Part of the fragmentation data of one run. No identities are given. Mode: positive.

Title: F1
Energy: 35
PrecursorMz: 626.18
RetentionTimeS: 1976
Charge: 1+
m/z	интенсивность
195.05	2.4
317.06	78.8
318.12	100.0
381.31	8.4
395.23	15.6
396.20	5.8
413.22	41.1
414.28	10.4
415.41	2.7
448.17	3.0
450.27	4.3
462.12	2.1
463.25	2.6
464.11	2.7
478.39	3.3
479.25	10.7
480.19	21.2
581.21	15.8
582.32	12.0
593.25	11.1
594.38	3.3
607.32	83.5
608.27	39.7
609.39	5.4
//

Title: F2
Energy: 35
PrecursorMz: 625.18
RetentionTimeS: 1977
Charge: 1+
m/z	интенсивность
317.07	100.0
413.22	3.1
461.14	2.1
462.87	2.2
479.12	15.0
581.26	2.6
607.28	8.5
//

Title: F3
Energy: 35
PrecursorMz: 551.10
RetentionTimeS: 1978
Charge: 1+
m/z	интенсивность
303.10	100.0
345.17	2.9
533.11	4.7
//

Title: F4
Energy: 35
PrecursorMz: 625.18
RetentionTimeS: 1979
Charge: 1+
m/z	интенсивность
317.09	100.0
413.23	5.2
462.83	2.2
479.00	17.9
581.28	2.3
607.27	13.0
//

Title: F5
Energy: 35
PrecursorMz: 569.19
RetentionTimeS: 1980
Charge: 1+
m/z	интенсивность
431.13	14.1
449.15	8.9
455.24	5.6
461.19	5.3
485.14	10.2
497.11	8.3
515.16	17.5
533.19	97.6
551.08	100.0
//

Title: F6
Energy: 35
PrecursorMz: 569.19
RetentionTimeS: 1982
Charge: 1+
m/z	интенсивность
407.14	3.1
419.15	2.7
431.19	12.5
449.02	8.7
455.12	7.0
461.05	4.3
485.15	10.6
497.14	12.2
515.21	14.4
525.28	3.5
533.12	100.0
551.14	98.4
//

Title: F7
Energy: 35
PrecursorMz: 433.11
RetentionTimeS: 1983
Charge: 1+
m/z	интенсивность
271.08	100.0
//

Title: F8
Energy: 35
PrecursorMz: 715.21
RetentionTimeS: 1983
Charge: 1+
m/z	интенсивность
381.23	3.8
467.16	2.8
473.02	3.2
491.14	23.9
509.01	7.0
535.23	2.5
539.21	4.0
553.28	10.2
557.19	6.4
559.21	8.1
577.16	11.3
595.13	14.6
601.06	8.8
613.11	2.2
643.08	14.3
660.98	20.8
671.26	10.8
679.14	100.0
697.02	82.5
//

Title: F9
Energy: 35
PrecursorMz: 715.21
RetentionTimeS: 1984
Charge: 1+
m/z	интенсивность
381.25	3.4
449.14	2.4
451.12	3.1
467.28	2.7
491.06	21.7
508.97	5.2
515.01	2.9
539.39	4.2
541.21	2.5
547.23	2.2
553.14	7.4
557.11	5.5
559.19	8.1
577.14	8.0
595.00	16.0
601.09	5.0
625.19	2.9
643.22	10.0
653.17	2.2
661.04	25.2
671.35	13.7
679.07	100.0
696.96	97.9
//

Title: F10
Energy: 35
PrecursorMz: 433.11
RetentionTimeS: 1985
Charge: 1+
m/z	интенсивность
271.11	100.0
//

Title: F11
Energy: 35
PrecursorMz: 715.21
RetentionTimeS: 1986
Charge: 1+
m/z	интенсивность
359.06	2.2
381.25	5.1
413.19	2.5
437.13	2.3
449.24	9.4
451.21	15.3
467.17	3.6
479.13	2.5
491.05	19.4
508.98	7.7
535.21	2.5
539.17	5.6
553.26	12.9
557.22	4.9
559.16	9.2
576.92	10.4
581.25	2.7
595.02	12.7
601.14	3.7
625.31	3.8
643.07	8.1
653.05	4.2
661.05	13.1
670.37	4.0
671.28	36.3
679.09	90.1
683.31	2.7
696.98	100.0
//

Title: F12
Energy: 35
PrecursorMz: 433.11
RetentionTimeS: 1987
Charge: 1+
m/z	интенсивность
271.11	100.0
//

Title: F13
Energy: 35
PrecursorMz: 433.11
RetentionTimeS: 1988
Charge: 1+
m/z	интенсивность
271.09	100.0
//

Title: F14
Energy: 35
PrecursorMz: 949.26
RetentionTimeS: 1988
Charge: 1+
m/z	интенсивность
303.14	6.1
321.20	5.0
339.17	11.5
345.11	12.6
369.06	5.3
411.32	3.8
447.08	3.4
449.16	8.8
465.14	16.5
489.05	5.5
491.24	3.2
515.21	3.1
557.24	3.4
575.10	3.9
610.68	3.0
611.30	2.9
640.98	100.0
768.75	3.8
785.06	9.9
786.38	11.5
787.30	19.7
802.89	71.3
862.98	3.6
904.18	4.5
905.20	21.4
913.11	6.5
930.22	9.6
931.15	16.5
//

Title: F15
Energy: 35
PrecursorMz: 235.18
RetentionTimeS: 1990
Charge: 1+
m/z	интенсивность
86.08	100.0
//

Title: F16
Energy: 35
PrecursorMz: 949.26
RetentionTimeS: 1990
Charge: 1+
m/z	интенсивность
303.19	12.0
321.19	6.0
339.10	17.7
345.14	15.5
369.36	5.6
411.27	8.6
449.22	10.6
464.95	13.8
517.21	6.7
557.21	5.8
611.11	11.5
625.38	6.3
640.50	18.8
641.11	100.0
683.26	9.4
743.30	5.9
769.11	6.0
785.23	10.5
786.43	18.1
787.34	31.8
802.95	94.1
898.26	6.8
904.09	17.4
905.23	44.7
912.55	8.3
917.33	6.8
930.41	23.1
931.22	19.7
//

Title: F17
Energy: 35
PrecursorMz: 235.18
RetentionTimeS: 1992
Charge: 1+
m/z	интенсивность
86.09	100.0
//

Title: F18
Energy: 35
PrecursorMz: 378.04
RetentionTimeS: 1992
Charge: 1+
m/z	интенсивность
309.98	100.0
//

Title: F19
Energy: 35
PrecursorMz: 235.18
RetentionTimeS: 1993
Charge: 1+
m/z	интенсивность
86.07	100.0
//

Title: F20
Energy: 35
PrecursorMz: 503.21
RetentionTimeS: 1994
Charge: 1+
m/z	интенсивность
155.93	16.2
184.04	91.1
185.09	10.3
201.03	77.1
203.19	13.1
223.25	11.7
239.96	10.3
241.16	15.4
255.16	59.7
257.97	23.5
259.14	45.5
269.21	13.4
279.26	12.1
331.14	56.8
345.22	12.8
359.17	17.3
373.12	20.0
387.17	51.5
401.20	58.8
415.28	33.8
427.25	19.2
441.27	22.7
443.22	100.0
445.31	16.4
457.21	33.2
469.18	11.8
485.22	92.3
486.23	44.2
//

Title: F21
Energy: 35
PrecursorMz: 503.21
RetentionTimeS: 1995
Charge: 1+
m/z	интенсивность
155.98	14.1
184.04	80.5
185.02	10.2
201.02	76.3
203.12	9.5
223.19	11.2
241.16	15.6
255.18	33.5
257.95	19.1
259.14	43.5
269.18	13.4
279.23	12.5
331.12	60.1
345.15	14.4
359.20	16.7
373.25	15.9
387.15	42.3
401.22	58.7
415.23	32.7
427.23	17.4
431.31	13.0
441.27	23.9
443.21	100.0
445.19	14.6
457.21	33.9
469.34	10.2
485.23	93.0
486.21	45.0
//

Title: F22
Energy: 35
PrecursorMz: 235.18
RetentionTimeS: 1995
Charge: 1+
m/z	интенсивность
86.09	100.0
//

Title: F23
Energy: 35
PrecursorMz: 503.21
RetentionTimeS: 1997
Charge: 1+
m/z	интенсивность
156.05	14.3
184.04	80.1
185.13	11.5
201.04	76.3
223.08	13.8
241.16	18.2
255.09	21.7
257.93	25.7
259.08	43.7
269.13	12.6
279.20	11.5
331.12	54.7
341.17	11.7
359.16	15.8
373.22	15.6
387.22	43.5
401.20	56.6
415.25	30.7
427.17	13.1
431.30	10.7
441.23	26.1
442.74	11.4
443.35	85.7
445.27	23.4
457.27	31.3
469.26	10.4
485.23	100.0
486.30	36.6
//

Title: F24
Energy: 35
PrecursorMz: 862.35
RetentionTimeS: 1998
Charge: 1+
m/z	интенсивность
252.45	3.7
511.01	4.1
570.27	6.7
581.26	2.8
592.45	4.6
614.35	11.1
615.34	5.1
627.28	2.8
634.28	4.7
647.45	4.3
656.18	6.0
699.32	6.4
700.27	11.6
722.54	3.1
732.30	3.7
772.52	5.4
774.32	14.7
775.49	17.1
776.63	5.0
800.40	9.5
812.50	7.1
816.52	3.1
817.36	9.2
818.27	100.0
819.21	17.6
830.05	5.1
844.26	29.7
845.31	3.5
//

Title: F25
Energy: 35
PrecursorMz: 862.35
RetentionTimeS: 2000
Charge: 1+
m/z	интенсивность
412.44	3.6
491.05	6.0
554.34	4.3
613.56	4.5
614.27	11.5
634.31	9.4
650.33	4.7
651.39	6.7
652.57	4.3
682.40	6.1
699.34	8.1
700.58	11.2
712.36	8.7
729.62	8.5
741.24	6.7
756.21	7.6
772.25	5.6
775.51	10.2
776.38	7.1
805.57	8.6
812.46	3.5
815.58	5.5
817.52	29.0
818.35	100.0
819.57	3.5
830.02	5.1
830.71	3.5
844.41	4.9
//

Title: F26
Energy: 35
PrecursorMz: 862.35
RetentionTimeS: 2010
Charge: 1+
m/z	интенсивность
457.33	5.4
523.53	4.7
525.13	6.2
560.30	8.8
571.24	8.2
587.32	5.5
597.60	6.7
613.26	8.2
614.18	9.3
615.41	27.1
664.72	4.4
682.35	6.5
686.50	9.4
699.45	16.7
700.29	22.9
724.54	11.8
763.44	6.8
775.16	56.4
777.36	5.6
800.44	10.6
803.42	6.6
812.30	14.4
817.35	100.0
818.31	87.1
819.33	74.6
829.60	8.6
843.46	5.2
844.41	50.0
//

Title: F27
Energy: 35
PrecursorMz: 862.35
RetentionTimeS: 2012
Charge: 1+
m/z	интенсивность
571.33	21.5
596.99	5.4
613.30	18.8
614.22	14.2
615.30	14.6
642.33	3.9
686.15	8.2
687.39	4.6
699.39	29.9
700.27	22.1
775.33	58.7
776.19	7.7
777.34	8.3
781.02	3.7
800.34	6.3
812.43	7.3
814.79	3.6
817.34	86.7
818.31	100.0
819.30	97.7
826.00	8.0
827.06	4.8
829.41	18.7
831.37	3.9
843.27	17.6
844.37	32.6
845.30	7.8
853.37	5.2
//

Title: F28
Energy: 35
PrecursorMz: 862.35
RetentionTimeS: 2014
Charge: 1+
m/z	интенсивность
367.03	4.2
571.28	12.3
595.18	5.5
613.23	21.2
614.24	6.4
615.23	23.1
653.55	6.0
668.13	4.1
699.34	24.3
700.36	11.7
701.29	4.5
775.31	45.6
776.31	6.4
777.32	7.4
799.40	5.1
800.90	8.8
808.01	4.4
812.58	8.3
817.29	75.3
818.28	57.1
819.27	100.0
826.04	12.9
829.27	8.5
830.32	5.7
832.60	4.4
843.39	13.9
844.34	24.9
845.34	5.4
//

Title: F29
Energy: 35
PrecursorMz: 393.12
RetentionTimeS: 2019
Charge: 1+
m/z	интенсивность
307.14	5.6
331.17	2.2
349.16	100.0
//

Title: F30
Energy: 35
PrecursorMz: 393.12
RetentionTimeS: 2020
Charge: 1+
m/z	интенсивность
307.15	5.7
349.14	100.0
//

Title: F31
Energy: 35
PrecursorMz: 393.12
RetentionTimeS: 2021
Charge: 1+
m/z	интенсивность
307.19	5.5
349.13	100.0
//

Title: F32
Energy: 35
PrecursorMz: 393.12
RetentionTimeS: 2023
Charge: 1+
m/z	интенсивность
307.17	5.3
331.15	2.3
349.16	100.0
//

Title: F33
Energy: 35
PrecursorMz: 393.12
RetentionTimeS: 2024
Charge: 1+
m/z	интенсивность
307.18	5.8
349.15	100.0
//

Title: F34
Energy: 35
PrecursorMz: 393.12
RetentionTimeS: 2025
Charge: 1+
m/z	интенсивность
307.14	5.2
331.14	2.1
349.14	100.0
//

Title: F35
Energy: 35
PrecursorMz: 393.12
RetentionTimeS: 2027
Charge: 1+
m/z	интенсивность
307.19	4.9
349.14	100.0
//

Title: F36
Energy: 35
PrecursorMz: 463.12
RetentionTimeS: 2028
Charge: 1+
m/z	интенсивность
301.11	100.0
//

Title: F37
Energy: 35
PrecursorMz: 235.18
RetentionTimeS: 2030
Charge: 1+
m/z	интенсивность
86.09	100.0
//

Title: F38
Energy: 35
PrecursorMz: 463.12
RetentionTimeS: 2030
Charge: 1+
m/z	интенсивность
301.10	100.0
//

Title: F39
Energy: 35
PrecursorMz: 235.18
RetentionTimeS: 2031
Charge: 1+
m/z	интенсивность
86.10	100.0
//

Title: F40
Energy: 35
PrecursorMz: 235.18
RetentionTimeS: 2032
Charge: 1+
m/z	интенсивность
86.08	100.0
//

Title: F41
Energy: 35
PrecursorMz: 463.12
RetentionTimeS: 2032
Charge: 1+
m/z	интенсивность
301.10	100.0
//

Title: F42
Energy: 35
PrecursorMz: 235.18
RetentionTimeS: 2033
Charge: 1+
m/z	интенсивность
86.09	100.0
//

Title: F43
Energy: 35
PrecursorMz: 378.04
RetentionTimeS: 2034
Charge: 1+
m/z	интенсивность
309.97	100.0
//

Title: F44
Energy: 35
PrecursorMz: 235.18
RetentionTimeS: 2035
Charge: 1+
m/z	интенсивность
86.08	100.0
//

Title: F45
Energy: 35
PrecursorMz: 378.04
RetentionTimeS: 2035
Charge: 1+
m/z	интенсивность
309.98	100.0
//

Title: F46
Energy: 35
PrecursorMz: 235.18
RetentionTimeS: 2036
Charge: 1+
m/z	интенсивность
86.12	100.0
//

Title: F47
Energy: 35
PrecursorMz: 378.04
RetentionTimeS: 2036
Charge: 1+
m/z	интенсивность
309.97	100.0
//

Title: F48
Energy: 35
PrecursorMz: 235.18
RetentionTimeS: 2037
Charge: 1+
m/z	интенсивность
86.09	100.0
//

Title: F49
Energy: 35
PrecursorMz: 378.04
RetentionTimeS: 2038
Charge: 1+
m/z	интенсивность
309.97	100.0
//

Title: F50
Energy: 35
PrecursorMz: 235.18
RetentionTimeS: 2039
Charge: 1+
m/z	интенсивность
86.09	100.0
//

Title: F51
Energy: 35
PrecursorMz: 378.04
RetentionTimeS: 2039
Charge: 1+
m/z	интенсивность
309.99	100.0
//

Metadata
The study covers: Glycyrrhiza glabra, Glycyrrhiza pallidiflora, Glycyrrhiza uralensis
Instrument: LTQ-FT (Thermo Fisher Scientific)
This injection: isolate: KDRI2022_SE34_GG0001; tissue: leaf; organism: Glycyrrhiza glabra
Data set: Comparison of leaf metabolits among Glycyrrhiza species
